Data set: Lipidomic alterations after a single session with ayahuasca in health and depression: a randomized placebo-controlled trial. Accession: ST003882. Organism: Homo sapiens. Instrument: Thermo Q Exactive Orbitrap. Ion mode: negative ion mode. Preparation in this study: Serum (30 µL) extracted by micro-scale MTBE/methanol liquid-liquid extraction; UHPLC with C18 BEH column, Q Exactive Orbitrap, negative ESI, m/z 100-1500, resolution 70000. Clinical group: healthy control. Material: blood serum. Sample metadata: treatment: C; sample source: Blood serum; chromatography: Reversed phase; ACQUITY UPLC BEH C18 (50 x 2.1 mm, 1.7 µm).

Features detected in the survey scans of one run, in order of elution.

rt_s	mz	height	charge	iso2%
598	998.5656	1.8e5	-	-
598	318.9953	1.6e5	-	-
598	327.2542	1.5e5	-	-
598	669.2576	1.1e5	-	-
598	419.2293	1.0e5	-	-
599	664.3808	2.2e5	-	-
599	328.9591	1.8e5	-	-
599	280.9743	1.8e5	-	-
599	392.9055	1.5e5	-	-
599	201.0205	1.2e5	-	-
600	653.5834	2.5e5	-	-
600	778.5874	2.1e5	-	-
600	314.9154	1.5e5	-	-
600	173.0818	1.4e5	-	-
600	127.0400	1.3e5	-	-
600	445.2437	1.3e5	-	-
600	341.1965	1.3e5	-	-
600	390.2951	1.0e5	-	-
601	826.5609	3.1e5	1	-
601	146.0247	1.9e5	-	-
601	562.2890	1.7e5	-	-
601	168.0302	1.3e5	-	-
601	448.9969	1.3e5	-	-
601	415.1976	1.1e5	-	-
601	584.3839	2.6e5	-	-
601	194.9886	1.6e5	-	-
601	287.9118	1.4e5	-	-
601	693.3381	1.4e5	-	-
601	224.0232	1.2e5	-	-
601	186.1136	1.1e5	-	-
602	843.5857	2.4e5	-	-
602	816.5315	2.0e5	-	-
602	268.9015	1.5e5	-	-
602	779.5903	1.4e5	-	-
602	358.9463	1.4e5	-	-
602	389.2183	1.3e5	-	-
603	327.1806	2.3e5	-	-
603	644.3580	1.7e5	-	-
603	354.0139	1.7e5	-	-
603	299.1865	1.4e5	-	-
603	924.5861	1.1e5	-	-
604	568.3572	2.1e5	-	-
604	301.0777	1.8e5	-	-
604	593.3182	1.8e5	-	-
604	512.3287	1.7e5	-	-
604	563.2844	1.7e5	-	-
606	168.0197	2.5e5	-	-
606	211.1340	2.4e5	-	-
606	226.1451	1.7e5	-	-
606	403.2336	1.5e5	-	-
606	359.0841	1.3e5	-	-
606	415.2337	2.5e5	-	-
606	381.3739	2.4e5	-	-
606	301.1293	2.0e5	-	-
606	805.2605	2.0e5	-	-
606	173.0819	1.8e5	-	-
606	521.2781	1.8e5	-	-
606	305.1608	1.5e5	-	-
607	621.5825	3.0e5	-	-
607	377.0039	2.8e5	-	-
607	257.1398	2.4e5	-	-
607	257.1032	2.3e5	-	-
607	509.3161	2.2e5	-	-
607	280.9742	2.0e5	-	-
607	537.2923	1.9e5	-	-
607	459.2605	1.8e5	-	-
607	259.1189	1.8e5	-	-
607	383.2806	1.7e5	-	-
607	453.3951	1.6e5	-	-
607	343.1762	1.5e5	-	-
607	361.1872	1.5e5	-	-
607	536.3889	1.2e5	-	-
608	557.2999	4.5e5	-	-
608	319.0335	4.3e5	-	-
608	697.3276	4.2e5	1	-
608	409.4049	3.7e5	-	-
608	585.3310	3.2e5	-	-
608	287.0447	3.2e5	-	-
608	271.2281	2.4e5	-	-
608	473.2802	2.3e5	-	-
608	345.2282	2.2e5	-	-
608	363.0425	2.2e5	-	-
608	465.4311	2.1e5	-	-
608	389.1819	2.1e5	-	-
608	178.1237	2.1e5	-	-
608	242.1762	2.1e5	-	-
608	411.3481	1.8e5	-	-
608	245.1031	1.7e5	-	-
608	162.0197	1.7e5	-	-
608	487.2910	1.6e5	-	-
608	651.2464	1.5e5	-	-
608	588.3061	1.5e5	-	-
608	415.1979	1.5e5	-	-
608	315.1813	1.3e5	-	-
608	401.1820	1.3e5	-	-
609	437.0252	4.3e5	-	-
609	595.2771	4.1e5	-	-
609	828.2830	3.8e5	-	-
609	681.3016	3.7e5	-	-
609	531.2844	3.1e5	-	-
609	825.3082	2.9e5	1	-
609	327.2542	2.8e5	-	-
609	285.2074	2.6e5	-	-
609	646.3304	2.3e5	-	-
609	241.1447	2.1e5	-	-
609	669.2582	2.0e5	-	-
609	713.3017	2.0e5	-	-
609	289.1294	1.8e5	-	-
609	419.2289	1.8e5	-	-
609	430.9911	1.8e5	-	-
609	287.1866	1.6e5	-	-
609	475.2548	1.5e5	-	-
609	124.8492	1.3e5	-	-
609	491.2455	4.2e5	-	-
609	283.1918	3.1e5	-	-
609	329.1609	2.5e5	-	-
609	135.0452	2.4e5	-	-
609	125.0971	1.7e5	-	-
609	361.2234	1.7e5	-	-
609	213.0154	1.6e5	-	-
609	363.2029	1.5e5	-	-
610	561.3259	3.4e5	-	-
610	769.3165	2.8e5	-	-
610	359.1714	2.6e5	-	-
610	359.2077	2.1e5	-	-
610	201.0769	2.0e5	-	-
610	461.2399	2.0e5	-	-
610	617.2676	1.9e5	-	-
610	173.0455	1.8e5	-	-
610	341.1963	1.4e5	-	-
611	380.0328	4.2e5	-	-
611	369.3009	2.5e5	-	-
611	829.2833	2.2e5	-	-
611	437.2764	2.2e5	-	-
611	243.1601	2.0e5	-	-
611	816.5316	2.0e5	-	-
611	762.5996	1.8e5	-	-
611	371.1709	1.7e5	-	-
611	216.0045	1.7e5	-	-
611	275.1502	1.6e5	-	-
612	213.0257	4.6e5	-	-
612	449.0982	3.0e5	-	-
612	770.3148	2.3e5	-	-
612	371.2076	1.8e5	-	-
612	217.0876	1.6e5	-	-
612	750.3038	1.3e5	-	-
613	407.1873	2.4e5	-	-
613	217.1081	2.3e5	-	-
613	665.5836	1.4e5	-	-
614	228.0454	2.4e5	-	-
614	215.1289	1.8e5	-	-
614	769.3678	1.7e5	-	-
614	459.2602	1.4e5	-	-
614	501.4165	3.6e5	-	-
614	315.9273	2.4e5	-	-
614	364.8892	2.0e5	-	-
614	686.5694	2.0e5	-	-
615	167.9317	4.9e5	-	-
615	389.0766	3.7e5	-	-
615	144.1111	2.4e5	-	-
615	766.3425	2.3e5	-	-
615	301.0778	2.2e5	-	-
615	187.0976	2.1e5	-	-
615	826.5609	1.8e5	-	-
616	431.0299	2.1e5	-	-
616	157.0506	1.6e5	-	-
616	275.0264	2.3e5	-	-
616	172.1425	2.1e5	-	-
616	353.3426	2.0e5	-	-
616	101.0608	1.9e5	-	-
616	234.1581	1.4e5	-	-
617	200.9452	2.5e5	-	-
617	387.2028	2.4e5	-	-
617	331.1764	1.9e5	-	-
617	375.2027	1.9e5	-	-
618	202.9970	2.1e5	-	-
618	537.0129	1.8e5	-	-
618	421.3002	1.8e5	-	-
618	393.2678	1.8e5	-	-
618	465.3523	1.6e5	-	-
619	490.8734	4.5e5	-	-
619	923.5832	2.8e5	-	-
619	407.2825	2.6e5	-	-
619	113.0608	2.1e5	-	-
619	298.1564	2.1e5	-	-
619	368.3615	2.1e5	-	-
619	209.0674	1.9e5	-	-
619	512.8559	1.9e5	-	-
619	595.2775	1.7e5	-	-
619	465.0391	1.7e5	-	-
619	141.0532	1.6e5	-	-
619	712.3051	1.4e5	-	-
619	492.9623	1.4e5	-	-
619	355.0107	3.9e5	-	-
619	345.1555	2.2e5	-	-
619	228.2049	2.1e5	-	-
619	351.2209	1.9e5	-	-
619	185.1183	1.9e5	-	-
619	537.4017	1.8e5	-	-
619	383.9836	1.8e5	-	-
619	435.8612	1.7e5	-	-
619	665.6097	1.6e5	-	-
620	478.9340	4.1e5	-	-
620	550.8400	3.1e5	-	-
620	257.1033	2.7e5	-	-
620	360.0168	2.3e5	-	-
620	269.0133	2.2e5	-	-
620	464.0160	1.8e5	-	-
620	243.1605	1.7e5	-	-
621	315.9275	4.3e5	-	-
621	354.0139	2.3e5	-	-
621	548.3142	1.9e5	-	-
621	375.1658	1.8e5	-	-
621	155.9469	4.5e5	-	-
621	287.9117	2.1e5	-	-
622	423.4208	4.3e5	-	-
622	259.1552	2.6e5	-	-
622	659.5497	2.5e5	-	-
622	239.1288	2.1e5	-	-
622	216.9883	1.8e5	-	-
622	178.9430	1.7e5	-	-
623	973.7843	3.3e5	-	-
623	228.0455	2.6e5	-	-
623	804.2633	2.6e5	-	-
623	334.9386	2.5e5	-	-
623	300.9124	2.0e5	-	-
623	125.0971	1.7e5	-	-
623	211.1339	1.7e5	-	-
624	765.3411	4.4e5	-	-
624	298.1565	2.4e5	-	-
624	183.0330	2.4e5	-	-
624	209.9343	2.3e5	-	-
624	820.3148	2.0e5	-	-
624	430.8358	1.6e5	-	-
624	293.8913	4.9e5	-	-
624	483.2636	4.4e5	-	-
624	311.9018	4.4e5	-	-
624	744.2961	4.2e5	-	-
624	314.9157	3.9e5	-	-
624	759.5659	2.4e5	-	-
624	252.9788	2.2e5	-	-
624	264.1606	2.1e5	-	-
624	201.0769	1.9e5	-	-
625	217.0139	4.7e5	-	-
625	156.9441	4.2e5	-	-
625	330.9473	2.3e5	-	-
625	364.8891	2.2e5	-	-
625	311.2956	2.2e5	-	-
625	141.0615	2.2e5	-	-
625	512.8380	2.1e5	-	-
626	598.3513	4.0e5	-	-
626	336.9520	3.8e5	-	-
626	327.1809	2.6e5	-	-
626	378.0587	1.7e5	-	-
626	688.3112	4.3e5	1	-
626	968.8234	4.3e5	-	-
626	255.9489	4.2e5	-	-
626	209.0044	3.8e5	-	-
626	256.9461	3.7e5	-	-
626	825.3084	2.4e5	1	-
626	534.8216	2.2e5	-	-
626	144.1111	2.2e5	-	-
626	415.2336	2.1e5	-	-
626	229.1080	2.1e5	-	-
626	619.3506	2.0e5	-	-
627	603.2513	4.9e5	-	-
627	743.2952	4.7e5	-	-
627	338.9136	2.9e5	-	-
627	224.0233	2.8e5	-	-
627	487.2904	2.8e5	-	-
627	686.5689	2.5e5	-	-
627	766.3422	2.5e5	-	-
627	369.3013	2.4e5	-	-
627	632.8429	2.1e5	-	-
628	494.8992	4.1e5	-	-
628	616.2715	4.0e5	-	-
628	268.9016	3.0e5	-	-
628	313.9311	2.6e5	-	-
628	235.9536	2.6e5	-	-
628	719.6559	2.2e5	-	-
628	203.0297	2.2e5	-	-
628	382.9154	1.6e5	-	-
629	375.8945	3.3e5	-	-
629	418.9549	2.7e5	-	-
629	202.0296	3.6e5	-	-
629	596.5259	3.3e5	-	-
629	556.8571	3.3e5	-	-
629	592.9215	3.2e5	-	-
629	819.3127	3.0e5	-	-
629	209.9342	2.9e5	-	-
629	684.5977	2.9e5	-	-
629	431.2285	2.5e5	-	-
629	316.9243	2.2e5	-	-
630	360.9768	4.5e5	-	-
630	238.9896	4.2e5	-	-
630	276.9587	3.1e5	-	-
630	304.9643	3.0e5	-	-
630	271.1190	2.8e5	-	-
630	312.8991	2.8e5	-	-
630	101.0608	2.7e5	-	-
630	297.0080	2.7e5	-	-
630	594.8586	2.6e5	-	-
630	713.3027	2.3e5	-	-
630	376.8915	2.2e5	-	-
630	228.2051	2.1e5	-	-
630	187.0975	1.9e5	-	-
630	717.3382	1.8e5	-	-
631	284.0304	4.9e5	-	-
631	237.9927	4.8e5	-	-
631	659.3708	4.4e5	-	-
631	141.0112	4.4e5	-	-
631	291.0077	4.1e5	-	-
631	925.6305	3.3e5	-	-
631	275.0264	2.9e5	-	-
631	512.8557	2.9e5	-	-
631	401.2182	2.7e5	-	-
631	480.3253	4.4e5	-	-
631	302.9992	3.8e5	-	-
631	459.3276	3.7e5	-	-
631	334.9930	3.6e5	-	-
631	294.8884	3.4e5	-	-
631	592.5755	3.3e5	-	-
631	689.5578	3.1e5	-	-
631	602.3107	3.0e5	-	-
631	330.9471	2.6e5	-	-
631	522.2393	2.4e5	-	-
631	537.6834	2.0e5	-	-
632	551.3629	4.4e5	-	-
632	663.6297	4.1e5	-	-
632	743.3352	3.3e5	-	-
632	375.2938	3.0e5	-	-
632	531.2844	2.9e5	-	-
632	328.8849	2.6e5	-	-
632	469.3110	2.1e5	-	-
633	537.3814	4.4e5	-	-
633	408.8700	4.1e5	-	-
633	635.3246	4.0e5	-	-
633	693.3389	3.9e5	-	-
633	711.3426	3.7e5	-	-
633	472.9171	3.5e5	-	-
633	526.3315	3.4e5	-	-
633	621.2078	3.2e5	-	-
633	733.5662	3.1e5	-	-
633	301.0108	3.0e5	-	-
633	290.8835	2.7e5	-	-
633	397.9311	2.6e5	-	-
633	465.5793	1.9e5	-	-
634	674.3498	4.8e5	-	-
634	445.2580	3.8e5	-	-
634	621.4736	3.6e5	-	-
634	372.8864	3.4e5	-	-
634	661.5263	3.0e5	-	-
634	478.9847	2.9e5	-	-
634	484.3127	2.5e5	-	-
634	495.3366	1.8e5	-	-
634	465.0426	1.7e5	-	-
634	224.9930	1.7e5	-	-
634	196.9943	4.1e5	-	-
634	496.8906	3.6e5	-	-
634	563.2810	3.2e5	-	-
634	306.0267	3.0e5	-	-
634	183.1026	2.7e5	-	-
634	332.8841	2.6e5	-	-
634	561.3264	2.4e5	-	-
635	510.9185	3.5e5	-	-
635	396.9829	3.5e5	-	-
635	561.4525	3.3e5	-	-
635	320.9971	2.8e5	-	-
635	156.9984	2.8e5	-	-
635	150.0019	2.4e5	-	-
635	604.2525	2.3e5	-	-
635	151.0400	2.2e5	-	-
636	750.3041	3.8e5	-	-
636	707.6557	3.4e5	-	-
636	216.0044	2.9e5	-	-
636	689.3086	2.7e5	-	-
636	597.2174	2.4e5	-	-
636	667.3162	3.7e5	-	-
636	350.8501	3.1e5	-	-
636	726.2855	2.8e5	-	-
636	438.9670	2.4e5	-	-
636	402.0000	2.4e5	-	-
636	259.1189	2.1e5	-	-
636	416.9417	1.8e5	-	-
637	572.8768	3.5e5	-	-
637	428.9153	3.5e5	-	-
637	216.9179	2.5e5	-	-
637	497.3153	2.5e5	-	-
637	239.1289	2.3e5	-	-
638	568.3532	4.7e5	-	-
638	790.5605	3.8e5	-	-
638	724.2874	3.8e5	-	-
638	545.4574	3.4e5	-	-
638	457.9992	3.3e5	-	-
638	464.0160	3.2e5	-	-
638	442.9799	3.1e5	-	-
638	325.3114	2.8e5	-	-
638	727.2827	2.5e5	-	-
638	435.8607	2.2e5	-	-
638	474.9086	2.2e5	-	-
